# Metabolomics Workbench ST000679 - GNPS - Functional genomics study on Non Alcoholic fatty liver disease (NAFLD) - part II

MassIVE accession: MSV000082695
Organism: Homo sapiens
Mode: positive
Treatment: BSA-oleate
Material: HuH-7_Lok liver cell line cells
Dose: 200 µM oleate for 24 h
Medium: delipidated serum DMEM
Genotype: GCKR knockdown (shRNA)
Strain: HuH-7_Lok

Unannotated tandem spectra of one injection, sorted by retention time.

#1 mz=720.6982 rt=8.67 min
59.0627 / 7
215.1789 / 1
245.1928 / 1
285.2525 / 1
338.2737 / 1
339.2894 / 5
340.2927 / 7
341.2972 / 3
346.3136 / 1
347.3183 / 1
402.3558 / 1
419.3544 / 3
420.3540 / 7
421.3609 / 5
422.3271 / 1
422.3680 / 1
423.3640 / 4
579.5350 / 2
603.5329 / 1
605.5439 / 2
619.6035 / 1
644.6341 / 3
657.6083 / 1
662.6435 / 1
684.6180 / 1
685.6018 / 20
702.6163 / 1
703.5038 / 1
703.6172 / 16
720.6934 / 100

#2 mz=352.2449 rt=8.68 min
59.0646 / 3
74.0969 / 100
86.1009 / 2
102.0915 / 2
232.9143 / 2
251.1426 / 2
279.0912 / 4
352.2475 / 64

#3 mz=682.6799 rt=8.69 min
59.0630 / 6
327.2832 / 3
339.2917 / 6
340.2926 / 9
341.2983 / 7
354.3135 / 4
355.3218 / 3
367.3280 / 4
368.3261 / 3
369.3317 / 3
381.3050 / 4
381.3413 / 6
382.2956 / 3
382.3389 / 14
383.3221 / 2
383.3418 / 10
394.3397 / 3
395.3544 / 2
396.3562 / 3
409.3698 / 3
465.3927 / 3
496.2621 / 5
497.2828 / 6
552.3333 / 6
553.3340 / 8
553.3578 / 3
605.5648 / 3
608.3933 / 8
609.4040 / 20
619.6208 / 13
637.6329 / 3
645.5764 / 3
646.5872 / 5
647.5875 / 100
665.4626 / 76
665.5876 / 36

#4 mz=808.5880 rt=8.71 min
184.0715 / 5
311.2538 / 2
311.2690 / 1
339.2888 / 4
491.4130 / 6
493.4279 / 2
509.4220 / 6
519.4397 / 9
521.4565 / 8
523.4921 / 1
535.4282 / 3
537.4482 / 3
547.4714 / 12
549.4898 / 8
563.4713 / 6
565.4872 / 1
575.5026 / 58
577.5163 / 5
591.4977 / 2
603.5357 / 13
623.5014 / 1
625.4965 / 1
625.5228 / 4
667.6226 / 2
723.5898 / 7
726.6072 / 2
748.5499 / 2
748.6097 / 4
749.4786 / 2
749.5119 / 5
773.6631 / 9
773.7064 / 2
791.6728 / 7
791.7057 / 2
806.1048 / 1
808.5804 / 100

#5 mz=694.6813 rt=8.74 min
59.0622 / 11
265.2529 / 2
299.2731 / 3
300.2778 / 4
301.2782 / 3
317.2868 / 7
318.2850 / 10
319.2875 / 5
339.2837 / 2
341.3040 / 18
342.3074 / 29
343.3127 / 16
367.3199 / 2
369.3052 / 3
381.2964 / 2
391.3185 / 11
392.3220 / 26
393.3285 / 18
395.3151 / 45
397.3339 / 4
407.2542 / 2
409.3308 / 4
421.3284 / 2
421.3490 / 1
423.3459 / 22
575.5020 / 23
579.5320 / 48
589.5171 / 3
603.5350 / 12
617.5558 / 3
618.6265 / 5
657.5807 / 1
658.5905 / 4
659.5887 / 100
676.6656 / 3
677.5940 / 53

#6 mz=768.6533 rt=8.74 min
81.0702 / 1
131.0835 / 1
132.1362 / 1
205.1977 / 1
243.2096 / 1
289.2503 / 1
317.2788 / 1
339.2912 / 3
341.2887 / 1
341.3049 / 3
343.3015 / 2
361.2781 / 1
363.2870 / 4
365.2999 / 1
377.3070 / 1
391.3223 / 12
393.3368 / 2
395.3610 / 3
417.3353 / 7
419.3491 / 1
421.3544 / 1
445.3651 / 14
447.3738 / 2
495.3951 / 1
551.5096 / 1
579.5615 / 2
611.4566 / 1
627.5313 / 72
653.5430 / 2
686.4440 / 1
686.5705 / 3
686.6346 / 2
708.5549 / 1
733.6083 / 30
751.6190 / 56
768.6444 / 100

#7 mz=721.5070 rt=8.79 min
59.0625 / 4
102.1296 / 1
273.2147 / 1
313.2711 / 1
314.2708 / 1
318.2914 / 1
367.3215 / 1
368.3245 / 1
369.3245 / 1
370.3006 / 1
393.3224 / 1
394.3174 / 1
396.3229 / 1
421.3394 / 2
422.3365 / 2
423.3504 / 2
424.3468 / 3
424.3916 / 1
446.3621 / 1
449.3750 / 1
580.5262 / 1
601.5215 / 1
602.5190 / 4
606.5429 / 1
606.5731 / 1
616.5411 / 2
620.6257 / 1
630.5530 / 1
676.6658 / 1
684.5920 / 2
685.6121 / 1
686.6122 / 16
703.7121 / 1
704.6015 / 4
704.6256 / 7
721.5062 / 100

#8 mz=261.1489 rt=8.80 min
98.9756 / 100
99.9794 / 44
139.9960 / 11
140.9997 / 11
141.0098 / 4
158.9937 / 57
159.0361 / 35
159.9993 / 45
160.0389 / 28
174.1135 / 4
201.0600 / 22
201.0760 / 9
219.1305 / 9
220.0508 / 19
243.2141 / 5

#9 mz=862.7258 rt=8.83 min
184.0751 / 1
311.2552 / 1
339.2870 / 1
499.4473 / 1
521.4464 / 1
521.4765 / 1
545.4556 / 7
547.4722 / 9
548.4726 / 1
549.4844 / 3
550.4868 / 1
561.4691 / 1
562.4558 / 1
563.4475 / 1
563.4830 / 3
565.4799 / 1
573.4840 / 17
574.4859 / 1
575.4996 / 15
576.5118 / 1
577.5018 / 2
589.4794 / 1
590.4829 / 1
591.4963 / 2
592.5022 / 1
593.4908 / 1
601.5186 / 2
603.5350 / 3
698.6397 / 1
785.6913 / 1
809.6962 / 2
826.6998 / 1
827.7125 / 24
844.7321 / 1
845.7227 / 8
862.7253 / 100

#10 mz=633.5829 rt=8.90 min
252.2682 / 11
253.2714 / 8
264.2682 / 100
265.2718 / 80
282.2791 / 18
283.2822 / 13
368.3899 / 3
369.3913 / 4
603.6286 / 13
615.6278 / 45
631.6154 / 4

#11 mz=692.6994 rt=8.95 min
59.0625 / 8
135.1166 / 1
147.1170 / 1
175.1575 / 1
289.2577 / 1
299.2666 / 1
301.1399 / 12
302.1449 / 7
309.2341 / 1
313.2749 / 1
317.2873 / 2
339.2838 / 2
341.3065 / 5
365.2947 / 1
367.3151 / 1
367.3344 / 1
369.3388 / 8
391.3159 / 2
393.3470 / 2
412.9606 / 1
413.2672 / 24
414.2379 / 1
414.2680 / 36
421.3583 / 1
423.3853 / 4
577.5242 / 17
634.6545 / 2
657.5790 / 15
674.6298 / 1
674.6534 / 2
674.6739 / 4
675.5045 / 2
675.5583 / 1
675.5828 / 2
675.6114 / 2
692.6999 / 100

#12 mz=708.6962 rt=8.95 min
59.0630 / 12
247.2423 / 1
264.2671 / 1
265.2513 / 1
355.2908 / 1
381.3022 / 5
383.3163 / 2
385.3479 / 3
407.3154 / 1
409.3310 / 37
411.3395 / 1
411.3629 / 1
423.3531 / 1
435.3496 / 2
437.3644 / 4
463.3751 / 1
465.3902 / 1
493.4247 / 1
495.2723 / 1
521.4541 / 1
549.4846 / 1
575.4893 / 1
575.5185 / 1
603.5348 / 20
631.5281 / 1
631.5688 / 3
632.6304 / 4
650.6326 / 1
663.4562 / 1
673.5926 / 1
691.5864 / 2
708.6956 / 100
